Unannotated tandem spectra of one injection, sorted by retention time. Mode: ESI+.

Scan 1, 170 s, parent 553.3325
551.2213,"734"
357.2033,"320"
328.1011,"188"
327.0960,"999"
325.1017,"261"
319.0827,"200"
309.0857,"196"
307.0932,"160"
264.0838,"749"
245.1092,"501"
229.1342,"677"
226.0989,"231"
212.0796,"231"
211.1214,"157"
183.1234,"164"
155.0522,"185"
136.0442,"166"
129.0687,"397"
120.0464,"326"
110.0353,"144"
86.0556,"202"
70.0204,"234"

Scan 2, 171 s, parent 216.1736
216.1736,"142"
199.1643,"70"
198.1610,"999"
180.1478,"62"
172.0856,"95"
170.1632,"81"
168.1466,"35"
156.1090,"52"
142.0922,"73"
128.0740,"342"
124.0780,"29"
120.0456,"30"
117.0754,"30"
116.0720,"618"
105.0344,"33"
100.0742,"113"
99.0423,"117"
98.9365,"36"
98.0582,"94"
83.0451,"99"
81.0281,"444"
79.0120,"165"

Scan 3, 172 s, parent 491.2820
246.1124,"137"
245.1093,"999"
229.1340,"59"
217.1116,"74"
154.0443,"59"
136.0439,"30"
120.0464,"161"
70.0211,"41"

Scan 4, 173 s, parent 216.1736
216.1741,"109"
199.1645,"54"
198.1610,"999"
180.1503,"36"
172.0847,"48"
170.1643,"75"
168.1469,"56"
156.1088,"44"
150.9402,"41"
142.0912,"98"
132.9271,"38"
128.0738,"366"
120.0452,"30"
116.0719,"520"
110.0615,"32"
100.0738,"115"
99.0421,"84"
98.9376,"69"
98.0579,"104"
83.0442,"91"
81.0282,"392"
79.0122,"138"

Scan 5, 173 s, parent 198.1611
198.1608,"365"
183.0612,"116"
182.0576,"492"
181.0493,"72"
158.0562,"77"
154.0410,"246"
152.9773,"57"
150.9402,"83"
142.0917,"69"
139.0366,"72"
134.9644,"126"
132.9246,"96"
130.0329,"80"
128.0745,"266"
124.0781,"69"
116.9510,"344"
100.0748,"107"
98.9371,"999"
98.0578,"70"
81.0278,"166"
79.0117,"105"
70.0213,"74"

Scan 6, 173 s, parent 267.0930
228.0594,"216"
199.0403,"518"
186.9907,"260"
175.0957,"397"
172.0008,"246"
169.0295,"853"
168.9733,"242"
160.0229,"468"
154.0434,"587"
153.0350,"227"
138.0238,"437"
135.9765,"213"
130.0317,"471"
129.0697,"250"
125.0371,"453"
120.0458,"999"
110.0351,"223"
98.0219,"389"
92.0196,"360"
91.0144,"334"
84.0399,"301"
70.0200,"383"

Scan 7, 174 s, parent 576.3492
576.3484,"115"
462.2825,"36"
461.2810,"105"
439.2848,"39"
327.1979,"64"
326.1945,"308"
252.1348,"134"
251.1315,"769"
229.1335,"112"
224.1369,"145"
223.1339,"999"
212.1243,"99"
211.1215,"734"
206.1059,"53"
184.1269,"96"
183.1235,"669"
178.1075,"222"
138.0345,"89"
116.0354,"132"
110.0351,"386"
86.0557,"33"
70.0206,"47"

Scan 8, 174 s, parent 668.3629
441.2468,"113"
440.2436,"360"
423.2169,"37"
377.2086,"25"
343.1856,"74"
341.1702,"24"
326.1577,"59"
309.1338,"72"
292.1146,"21"
264.1163,"33"
244.1096,"31"
230.1372,"135"
229.1340,"999"
229.0983,"28"
213.0832,"71"
212.0804,"549"
201.0998,"83"
195.0517,"67"
184.0827,"118"
183.1234,"24"
167.0536,"77"
70.0207,"55"

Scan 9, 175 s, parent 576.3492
576.3492,"105"
461.2806,"102"
327.1969,"74"
326.1939,"285"
252.1345,"120"
251.1314,"779"
229.1341,"131"
224.1369,"142"
223.1340,"999"
212.1242,"100"
211.1215,"720"
206.1054,"68"
184.1271,"91"
183.1235,"723"
179.1112,"36"
178.1077,"247"
171.0492,"43"
138.0345,"97"
116.0353,"151"
110.0352,"434"
86.0558,"40"
70.0207,"76"

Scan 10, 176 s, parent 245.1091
245.1092,"57"
217.1104,"69"
172.0856,"141"
169.1055,"30"
155.0457,"60"
154.0444,"818"
153.0361,"125"
141.0706,"50"
137.0390,"49"
130.0316,"122"
126.0437,"42"
121.0486,"57"
120.0463,"999"
111.9904,"53"
110.0352,"46"
105.0336,"30"
103.0171,"197"
98.9363,"31"
98.0214,"268"
86.0559,"132"
84.0396,"71"
70.0209,"193"

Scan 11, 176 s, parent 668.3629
441.2429,"63"
440.2437,"278"
363.1672,"56"
343.1854,"71"
341.1698,"217"
326.1573,"58"
309.1317,"64"
269.0905,"60"
244.1096,"200"
243.1142,"52"
230.1368,"166"
229.1340,"999"
213.0825,"51"
212.0807,"490"
201.1004,"82"
195.0510,"64"
184.0823,"103"
171.0498,"73"
167.0538,"92"
147.0456,"48"
120.0458,"117"
70.0211,"116"

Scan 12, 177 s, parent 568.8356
567.3129,"22"
553.3335,"33"
469.2430,"62"
468.2401,"231"
440.2437,"25"
356.2087,"22"
340.1936,"24"
339.1909,"113"
329.1697,"27"
284.1237,"65"
243.1168,"34"
231.0959,"125"
230.0930,"999"
227.1007,"26"
226.0978,"192"
213.0645,"126"
198.1003,"28"
133.0284,"58"
130.0324,"39"
129.0693,"63"
86.0558,"21"
70.0211,"68"

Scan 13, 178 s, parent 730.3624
730.3620,"753"
489.2858,"40"
488.2818,"123"
487.1956,"32"
459.2005,"43"
391.2256,"52"
341.1225,"39"
340.1200,"198"
245.1490,"145"
245.1092,"53"
244.1464,"999"
227.1345,"21"
226.1335,"165"
218.1152,"45"
217.1117,"251"
167.0532,"21"
147.0826,"103"
130.0530,"28"
129.0695,"91"
84.0399,"25"
70.0211,"66"

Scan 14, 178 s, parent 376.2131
264.1257,"35"
263.1212,"229"
245.1090,"57"
230.1373,"119"
229.1342,"999"
217.1107,"100"
211.1202,"31"
183.1244,"135"
166.0591,"29"
159.0632,"31"
136.0447,"27"
130.0335,"33"
129.0690,"75"
121.0499,"63"
120.0465,"801"
112.0505,"23"
110.0349,"65"
103.0172,"42"
98.0218,"29"
86.0557,"88"
84.0401,"36"
70.0212,"371"

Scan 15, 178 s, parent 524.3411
408.1842,"75"
312.1770,"116"
310.1966,"135"
263.1219,"221"
261.1053,"319"
245.1082,"233"
233.1083,"362"
217.1120,"479"
215.1166,"101"
213.1375,"216"
211.1219,"77"
198.1068,"91"
197.1040,"634"
185.1397,"234"
170.1089,"130"
169.1062,"999"
136.0440,"493"
129.0689,"104"
120.0462,"344"
116.0357,"265"
86.0557,"92"
70.0210,"230"

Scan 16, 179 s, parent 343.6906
311.1687,"183"
310.1847,"60"
294.1406,"52"
274.1386,"58"
230.1368,"47"
229.1339,"445"
217.1115,"166"
215.1099,"97"
214.1076,"999"
197.0794,"387"
186.1097,"248"
183.1233,"49"
169.0811,"554"
157.0796,"186"
155.0524,"234"
154.0681,"92"
142.0662,"94"
140.0507,"70"
127.0531,"131"
120.0462,"116"
112.0510,"313"
70.0209,"587"

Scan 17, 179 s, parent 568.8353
567.3113,"26"
553.3326,"27"
469.2433,"66"
468.2397,"235"
440.2434,"26"
340.1924,"27"
339.1912,"137"
329.1686,"25"
284.1236,"24"
243.1171,"31"
231.0954,"118"
230.0926,"999"
228.1500,"20"
227.1007,"30"
226.0978,"210"
213.0646,"121"
198.1002,"34"
133.0284,"61"
129.0690,"60"
86.0557,"24"
70.0209,"68"

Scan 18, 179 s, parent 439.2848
439.2847,"35"
326.1940,"72"
324.2150,"74"
229.1338,"149"
212.1246,"102"
211.1214,"769"
184.1264,"124"
183.1235,"999"
126.0217,"44"
116.0356,"185"
98.0216,"37"
86.0558,"132"
70.0209,"150"

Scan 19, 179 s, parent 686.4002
686.3997,"999"
670.3756,"58"
669.3732,"133"
574.3159,"37"
573.3130,"103"
557.2902,"13"
556.2852,"39"
458.2430,"17"
441.2183,"27"
430.2496,"23"
414.2258,"14"
413.2223,"57"
230.1371,"17"
229.1343,"122"
217.1120,"15"
214.1073,"20"
197.0795,"64"
169.0809,"52"
157.0793,"35"
155.0526,"27"
112.0515,"26"
70.0212,"13"

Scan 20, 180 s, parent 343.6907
311.1683,"181"
310.1846,"57"
294.1415,"55"
274.1380,"55"
229.1338,"430"
217.1117,"170"
215.1100,"97"
214.1077,"999"
197.0793,"402"
186.1096,"262"
183.1231,"52"
170.0834,"48"
169.0811,"582"
157.0794,"180"
155.0523,"229"
154.0681,"95"
142.0662,"90"
140.0505,"74"
127.0533,"146"
120.0463,"105"
112.0511,"306"
70.0209,"632"

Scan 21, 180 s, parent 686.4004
686.4000,"999"
670.3762,"55"
669.3737,"142"
574.3163,"42"
573.3127,"114"
556.2856,"44"
458.2444,"15"
441.2197,"23"
430.2495,"25"
414.2266,"16"
413.2219,"63"
245.1084,"13"
230.1373,"20"
229.1342,"135"
217.1115,"19"
214.1080,"19"
197.0795,"74"
169.0809,"59"
157.0791,"41"
155.0520,"25"
112.0509,"29"
70.0211,"16"

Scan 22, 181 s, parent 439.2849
439.2823,"38"
326.1944,"71"
324.2158,"77"
230.1374,"24"
229.1340,"151"
212.1249,"99"
211.1215,"716"
184.1270,"121"
183.1235,"999"
136.0442,"20"
130.0330,"22"
129.0686,"30"
126.0215,"39"
120.0464,"28"
116.0352,"162"
110.0357,"25"
98.0215,"32"
86.0559,"141"
70.0211,"177"

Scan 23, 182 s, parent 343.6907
311.1687,"176"
310.1847,"55"
294.1414,"57"
274.1389,"52"
229.1338,"426"
217.1115,"159"
215.1106,"81"
214.1077,"999"
197.0794,"366"
186.1095,"233"
183.1232,"53"
170.0837,"52"
169.0811,"532"
157.0794,"178"
155.0522,"236"
154.0685,"83"
142.0661,"92"
140.0508,"73"
127.0532,"138"
120.0460,"108"
112.0512,"292"
70.0209,"632"

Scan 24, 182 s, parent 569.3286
567.3101,"28"
553.3323,"29"
469.2431,"63"
468.2401,"273"
440.2458,"27"
356.2089,"48"
340.1931,"26"
339.1909,"140"
243.1164,"92"
232.0801,"116"
231.0771,"999"
230.0929,"175"
227.1008,"27"
226.0979,"213"
215.1164,"26"
213.0651,"39"
198.1004,"34"
197.1040,"22"
183.1232,"21"
129.0696,"74"
86.0560,"42"
70.0211,"75"

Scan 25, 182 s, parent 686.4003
686.3998,"999"
670.3781,"53"
669.3740,"125"
574.3168,"42"
573.3121,"99"
556.2864,"39"
458.2445,"20"
441.2159,"30"
430.2497,"22"
428.2064,"62"
413.2214,"66"
331.1491,"29"
229.1339,"142"
226.0977,"23"
214.1076,"22"
197.0796,"66"
169.0813,"45"
157.0792,"44"
155.0528,"29"
120.0460,"21"
112.0515,"26"
70.0215,"29"

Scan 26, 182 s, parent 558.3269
362.1855,"22"
361.1838,"209"
360.1808,"830"
337.2117,"33"
264.1247,"176"
263.1214,"999"
244.1457,"23"
217.1114,"34"
199.1199,"40"
195.0882,"52"
183.1234,"29"
171.1221,"74"
167.0890,"22"
166.0580,"21"
155.0526,"22"
136.0432,"50"
129.0690,"25"
126.0215,"55"
120.0461,"26"
98.0218,"25"
70.0210,"90"

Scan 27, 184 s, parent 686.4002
686.3996,"999"
670.3751,"49"
669.3745,"126"
574.3153,"41"
573.3116,"125"
556.2855,"43"
429.2094,"38"
428.2062,"155"
413.2215,"67"
397.1552,"46"
331.1476,"78"
323.1585,"43"
278.1331,"44"
269.0900,"53"
235.0981,"36"
229.1338,"136"
226.0976,"58"
197.0792,"76"
195.0886,"39"
169.0808,"63"
157.0794,"42"
120.0467,"68"

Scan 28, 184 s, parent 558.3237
365.2082,"220"
361.1847,"237"
360.1812,"768"
338.2145,"81"
337.2113,"331"
264.1238,"192"
263.1216,"999"
252.1154,"130"
245.1096,"111"
244.1461,"268"
240.1512,"67"
235.1236,"256"
217.1115,"372"
183.1234,"208"
171.1222,"80"
155.0520,"254"
137.0472,"70"
136.0437,"629"
129.0692,"64"
126.0211,"65"
120.0464,"110"
70.0210,"170"

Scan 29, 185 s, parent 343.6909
311.1684,"189"
310.1842,"68"
294.1398,"59"
274.1380,"77"
229.1339,"414"
217.1112,"180"
215.1106,"113"
214.1076,"999"
197.0788,"406"
186.1091,"292"
183.1232,"65"
169.0812,"591"
157.0791,"187"
155.0522,"234"
154.0679,"88"
142.0662,"92"
140.0508,"109"
127.0533,"154"
120.0460,"142"
112.0511,"349"
110.0350,"57"
70.0208,"693"

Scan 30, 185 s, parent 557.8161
427.2465,"112"
426.7428,"180"
366.2097,"90"
365.2079,"410"
361.1837,"197"
360.1802,"999"
338.2141,"134"
337.2114,"560"
264.1253,"111"
263.1211,"769"
252.1154,"176"
245.1087,"307"
244.1464,"426"
235.1239,"635"
218.1141,"105"
217.1112,"702"
183.1233,"226"
155.0528,"178"
137.0468,"91"
136.0437,"910"
120.0462,"143"
70.0210,"168"

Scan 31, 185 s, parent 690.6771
688.4063,"242"
687.4028,"506"
682.3507,"136"
673.3429,"168"
526.2664,"114"
485.2350,"104"
429.2091,"242"
428.2065,"999"
397.1568,"132"
395.2207,"160"
380.1609,"148"
364.1754,"240"
331.1487,"395"
323.1580,"206"
296.1461,"134"
278.1332,"170"
269.0897,"163"
226.0974,"214"
217.0594,"114"
212.1171,"149"
195.0887,"128"
120.0462,"235"

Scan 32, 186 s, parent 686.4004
686.3986,"999"
670.3760,"66"
669.3696,"114"
573.3133,"131"
429.2072,"65"
428.2068,"253"
413.2213,"62"
397.1573,"73"
395.2198,"66"
380.1612,"69"
364.1754,"132"
363.1672,"72"
331.1482,"141"
296.1433,"75"
278.1338,"81"
269.0900,"95"
229.1336,"156"
226.0973,"107"
197.0791,"86"
195.0885,"68"
120.0463,"139"
70.0209,"63"

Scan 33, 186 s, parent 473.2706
467.2697,"68"
439.2703,"51"
411.2436,"40"
410.2430,"129"
393.2153,"44"
382.2455,"53"
376.2125,"56"
342.1907,"42"
336.1897,"38"
245.1094,"79"
230.1369,"162"
229.1338,"999"
218.1150,"46"
217.1111,"317"
197.0790,"39"
183.1230,"99"
169.1054,"63"
155.0524,"235"
127.0534,"157"
120.0465,"124"
112.0519,"54"
70.0209,"300"

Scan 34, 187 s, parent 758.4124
758.4108,"54"
659.3416,"28"
589.3027,"125"
588.3011,"271"
491.2460,"71"
471.2194,"37"
415.2262,"36"
387.2299,"37"
345.1730,"192"
344.1700,"999"
326.1583,"49"
268.1481,"101"
247.1101,"56"
245.1087,"144"
229.0972,"81"
228.0846,"37"
227.0818,"339"
218.1145,"32"
217.1117,"203"
199.0841,"124"
171.0854,"38"
70.0209,"49"

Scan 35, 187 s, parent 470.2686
467.2679,"63"
439.2723,"35"
410.2439,"119"
393.2147,"33"
390.7201,"32"
382.2458,"33"
376.2148,"36"
342.6925,"36"
342.1910,"81"
336.1905,"29"
254.1342,"41"
245.1086,"59"
230.1370,"103"
229.1337,"999"
217.1113,"151"
183.1233,"65"
155.0525,"170"
129.0691,"31"
127.0534,"103"
120.0461,"59"
86.0561,"33"
70.0210,"197"

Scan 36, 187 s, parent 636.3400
377.1803,"71"
376.1765,"261"
359.2053,"25"
358.2009,"58"
280.1224,"31"
279.1173,"174"
262.1441,"37"
262.1076,"117"
261.1414,"151"
261.1055,"659"
234.1456,"34"
234.1114,"165"
233.1448,"177"
233.1079,"999"
211.1203,"39"
183.1237,"36"
136.0435,"97"
129.0695,"25"
120.0465,"159"
116.0358,"97"
86.0560,"37"
70.0210,"89"

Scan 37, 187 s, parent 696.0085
690.8530,"96"
690.3453,"101"
681.3460,"101"
542.2622,"87"
526.2678,"84"
493.2316,"105"
429.2096,"237"
428.2070,"999"
413.1535,"83"
395.2195,"127"
388.1600,"114"
341.1703,"106"
331.1483,"378"
323.1581,"257"
296.1459,"118"
285.0844,"101"
278.1332,"158"
244.1094,"93"
226.0977,"206"
212.1170,"112"
195.0889,"125"
120.0460,"164"

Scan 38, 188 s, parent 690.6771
687.4026,"182"
682.3532,"108"
673.3427,"166"
526.2666,"93"
485.2336,"111"
429.2084,"250"
428.2069,"999"
397.1566,"109"
395.2205,"153"
380.1590,"111"
364.1757,"110"
363.1679,"97"
331.1484,"429"
323.1578,"208"
314.1223,"91"
296.1453,"123"
278.1338,"154"
269.0894,"139"
226.0974,"203"
212.1175,"123"
195.0878,"121"
120.0464,"202"

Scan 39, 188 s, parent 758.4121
758.4114,"58"
589.3033,"124"
588.3022,"286"
491.2456,"73"
415.2266,"34"
387.2301,"33"
346.1755,"36"
345.1724,"180"
344.1699,"999"
326.1595,"38"
268.1482,"110"
247.1098,"52"
245.1083,"141"
229.1344,"91"
229.0971,"74"
228.0850,"42"
227.0815,"319"
217.1120,"225"
215.1172,"53"
199.0838,"112"
171.0859,"39"
70.0212,"63"

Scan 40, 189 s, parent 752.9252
654.3655,"150"
653.3629,"389"
639.3537,"93"
638.3510,"237"
636.3443,"120"
635.3519,"166"
620.3411,"74"
588.2995,"126"
540.2723,"85"
537.3010,"107"
522.2654,"102"
454.2430,"97"
453.2405,"369"
425.2437,"126"
344.1705,"331"
341.1560,"72"
340.1499,"339"
316.1736,"152"
229.1343,"90"
226.0979,"193"
216.1194,"142"
215.1167,"999"

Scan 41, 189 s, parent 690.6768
687.3997,"107"
682.8575,"98"
682.3508,"126"
673.3438,"149"
526.2669,"113"
485.2354,"111"
429.2102,"251"
428.2064,"999"
397.1566,"160"
395.2191,"144"
363.1679,"110"
331.1482,"396"
323.1587,"238"
296.1453,"112"
278.1338,"159"
269.0899,"179"
229.1336,"96"
226.0981,"235"
217.0604,"90"
212.1171,"145"
195.0882,"140"
120.0463,"204"

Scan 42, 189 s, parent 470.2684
468.2134,"133"
467.2632,"82"
467.2095,"292"
410.2441,"122"
390.7215,"59"
342.1904,"119"
254.1354,"57"
245.1089,"67"
230.1367,"131"
229.1335,"999"
217.1122,"138"
211.1220,"55"
183.1229,"124"
173.0653,"91"
155.0527,"210"
136.0435,"56"
129.0691,"136"
127.0530,"130"
120.0456,"150"
110.0339,"90"
86.0559,"68"
70.0208,"264"

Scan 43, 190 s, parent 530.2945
376.2130,"28"
302.1350,"42"
284.1235,"78"
274.1385,"33"
256.1262,"20"
245.1090,"24"
230.1372,"156"
229.1339,"999"
217.1115,"44"
183.1237,"47"
156.0552,"50"
155.0522,"535"
128.0567,"37"
127.0533,"438"
120.0463,"88"
70.0209,"150"

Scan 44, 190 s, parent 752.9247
654.3645,"129"
653.3625,"339"
639.3547,"87"
638.3497,"236"
636.3450,"99"
635.3500,"160"
625.3640,"69"
620.3408,"67"
540.2744,"95"
537.2999,"96"
522.2629,"84"
454.2416,"93"
453.2396,"332"
425.2429,"105"
357.1770,"64"
340.1496,"381"
331.1490,"66"
316.1721,"156"
229.1340,"63"
226.0970,"167"
216.1203,"137"
215.1169,"999"

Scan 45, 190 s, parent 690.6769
682.8542,"105"
682.3506,"122"
673.3412,"169"
526.2662,"98"
485.2345,"115"
429.2086,"243"
428.2069,"999"
397.1570,"139"
395.2199,"127"
380.1608,"120"
331.1486,"383"
323.1582,"226"
314.1205,"100"
296.1456,"116"
278.1327,"148"
269.0901,"147"
244.1101,"107"
229.1340,"141"
226.0971,"221"
212.1166,"137"
195.0874,"144"
120.0462,"213"

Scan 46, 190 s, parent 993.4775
993.4815,"150"
878.4089,"200"
619.2886,"337"
618.2886,"745"
601.2643,"157"
590.2943,"195"
506.2021,"224"
505.2007,"530"
504.2135,"155"
489.2656,"233"
460.1794,"142"
428.2065,"252"
377.1814,"214"
376.1765,"999"
358.1251,"471"
357.1418,"137"
342.1729,"195"
341.1699,"963"
261.1053,"871"
244.1097,"212"
233.1069,"394"
229.1343,"134"

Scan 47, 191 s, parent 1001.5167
1001.5183,"933"
773.4100,"219"
772.4077,"425"
744.4101,"152"
742.3787,"188"
596.3105,"287"
595.3099,"999"
594.3259,"407"
528.2802,"122"
505.2390,"114"
428.2075,"162"
408.1843,"118"
366.2128,"158"
365.2077,"861"
341.1693,"547"
338.2155,"148"
337.2112,"557"
261.1060,"185"
252.1171,"128"
244.1096,"147"
231.0776,"201"
230.0920,"171"

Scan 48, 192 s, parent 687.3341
685.3726,"41"
647.3032,"55"
534.2170,"114"
461.2811,"60"
441.2440,"50"
440.2435,"173"
439.2851,"95"
428.2078,"167"
331.1496,"60"
309.1304,"54"
288.1030,"66"
251.1320,"109"
230.1369,"143"
229.1340,"999"
226.0974,"43"
223.1344,"68"
217.0601,"174"
212.0803,"150"
183.1235,"53"
167.0537,"53"
120.0464,"57"
70.0209,"67"

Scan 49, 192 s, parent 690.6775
534.2181,"113"
461.2807,"80"
441.2452,"53"
440.2444,"140"
439.2849,"116"
429.2077,"50"
428.2067,"202"
331.1481,"80"
323.1580,"49"
309.1330,"53"
288.1036,"60"
251.1320,"155"
230.1375,"149"
229.1341,"999"
223.1338,"91"
217.0601,"181"
212.0808,"143"
189.0623,"44"
183.1235,"59"
167.0536,"66"
120.0463,"53"
70.0209,"62"

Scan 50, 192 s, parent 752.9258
654.3586,"155"
653.3627,"397"
638.3502,"305"
636.3370,"117"
635.3530,"221"
560.3069,"119"
540.2705,"113"
537.2992,"129"
454.2404,"115"
453.2393,"374"
428.2057,"373"
341.1677,"278"
340.1480,"369"
331.1480,"243"
323.1572,"145"
244.1121,"197"
230.0938,"145"
229.1335,"239"
226.0978,"254"
215.1166,"999"
120.0464,"172"
70.0210,"144"

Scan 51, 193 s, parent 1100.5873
1100.5872,"650"
872.4805,"82"
871.4764,"148"
839.4537,"146"
838.4515,"316"
610.3433,"46"
609.3392,"136"
596.3301,"61"
595.3267,"310"
594.3243,"999"
577.2975,"61"
440.2429,"53"
399.1944,"47"
366.2112,"83"
365.2078,"426"
360.1809,"58"
338.2147,"50"
337.2120,"259"
263.1216,"60"
245.1092,"85"
230.0932,"172"
217.1115,"56"

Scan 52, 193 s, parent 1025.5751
1025.5737,"358"
829.4388,"126"
828.4377,"475"
827.4343,"999"
783.4682,"49"
782.4681,"185"
781.4645,"373"
682.3924,"53"
654.4069,"40"
653.4029,"77"
584.3256,"121"
583.3229,"351"
555.3273,"43"
486.2660,"33"
472.2892,"37"
456.2625,"30"
455.2608,"121"
373.1624,"55"
355.1490,"41"
342.1694,"108"
245.0954,"63"
199.1210,"29"

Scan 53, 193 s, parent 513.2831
486.2657,"85"
472.2870,"148"
456.2622,"97"
455.2592,"323"
427.2625,"137"
358.2015,"115"
343.1732,"70"
342.1694,"315"
246.0981,"129"
245.0950,"999"
227.0812,"65"
217.1117,"159"
209.0685,"57"
199.1205,"100"
195.0884,"87"
171.1223,"325"
167.0899,"55"
126.0215,"58"
120.0465,"156"
84.0036,"53"
72.0372,"62"
70.0210,"132"

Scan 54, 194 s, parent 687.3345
685.3679,"555"
534.2167,"79"
461.2799,"73"
440.2440,"102"
439.2840,"126"
429.2101,"47"
428.2057,"229"
331.1491,"89"
323.1567,"54"
288.1024,"50"
251.1313,"208"
230.1365,"128"
229.1337,"999"
226.0974,"60"
223.1340,"102"
217.0599,"106"
212.0800,"97"
211.1221,"51"
183.1240,"64"
120.0464,"80"
110.0350,"55"
70.0209,"58"

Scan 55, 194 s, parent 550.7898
399.1950,"88"
366.2094,"70"
365.2072,"261"
360.1808,"37"
338.2138,"89"
337.2112,"402"
263.1213,"100"
252.1154,"132"
245.1089,"117"
240.1512,"60"
235.1237,"174"
231.0953,"120"
230.0928,"999"
217.1120,"155"
213.0646,"154"
211.1226,"34"
183.1237,"194"
155.0522,"165"
136.0436,"238"
133.0278,"61"
116.0356,"41"
70.0210,"122"

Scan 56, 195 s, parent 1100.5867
1100.5858,"619"
872.4806,"93"
871.4764,"164"
840.4486,"58"
839.4503,"179"
838.4503,"308"
610.3420,"63"
609.3389,"186"
596.3198,"107"
595.3209,"425"
594.3239,"999"
577.2958,"68"
440.2449,"66"
366.2113,"110"
365.2086,"557"
360.1817,"87"
337.2112,"312"
263.1214,"76"
252.1166,"59"
245.1085,"101"
230.0932,"173"
217.1122,"77"

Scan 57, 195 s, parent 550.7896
399.1942,"120"
366.2127,"68"
365.2072,"360"
338.2145,"105"
337.2107,"540"
263.1206,"150"
252.1158,"210"
245.1091,"198"
240.1512,"91"
236.1270,"56"
235.1241,"273"
231.0775,"538"
230.0927,"999"
217.1114,"213"
213.0643,"163"
211.1209,"59"
183.1235,"264"
155.0522,"259"
136.0437,"334"
133.0278,"71"
120.0461,"55"
70.0213,"177"

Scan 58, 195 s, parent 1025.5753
1025.5747,"409"
829.4370,"127"
828.4390,"496"
827.4347,"999"
783.4702,"52"
782.4659,"193"
781.4655,"361"
683.3967,"44"
682.3930,"116"
654.4057,"47"
653.4048,"85"
584.3239,"137"
583.3222,"405"
555.3303,"49"
486.2637,"50"
456.2611,"46"
455.2606,"138"
373.1607,"53"
355.1493,"52"
342.1707,"127"
245.0959,"80"
199.1197,"46"

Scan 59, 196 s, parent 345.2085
330.1813,"49"
252.1338,"77"
251.1311,"842"
234.1035,"76"
229.1333,"240"
224.1365,"116"
223.1340,"822"
214.1071,"85"
211.1228,"58"
206.1069,"102"
183.1224,"98"
178.1072,"295"
169.0802,"61"
166.0343,"108"
138.0348,"99"
129.0695,"84"
120.0456,"92"
116.0354,"98"
112.0514,"51"
110.0351,"999"
86.0560,"117"
70.0211,"300"

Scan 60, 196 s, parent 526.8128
524.3325,"31"
523.3333,"57"
442.2582,"51"
441.7560,"92"
410.2434,"52"
398.7359,"46"
393.2173,"37"
376.2089,"45"
353.2186,"35"
342.1916,"44"
336.1908,"41"
313.6786,"83"
240.1390,"40"
230.1371,"131"
229.1340,"999"
183.1239,"63"
171.0857,"54"
169.1065,"73"
155.0526,"63"
143.0875,"34"
86.0559,"104"
70.0210,"140"

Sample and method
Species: Paenibacillus
Instrument: impact HD
Medium: BHI
Time: 96 h
Treatment: no additive
Material: bacterial culture extract
Title: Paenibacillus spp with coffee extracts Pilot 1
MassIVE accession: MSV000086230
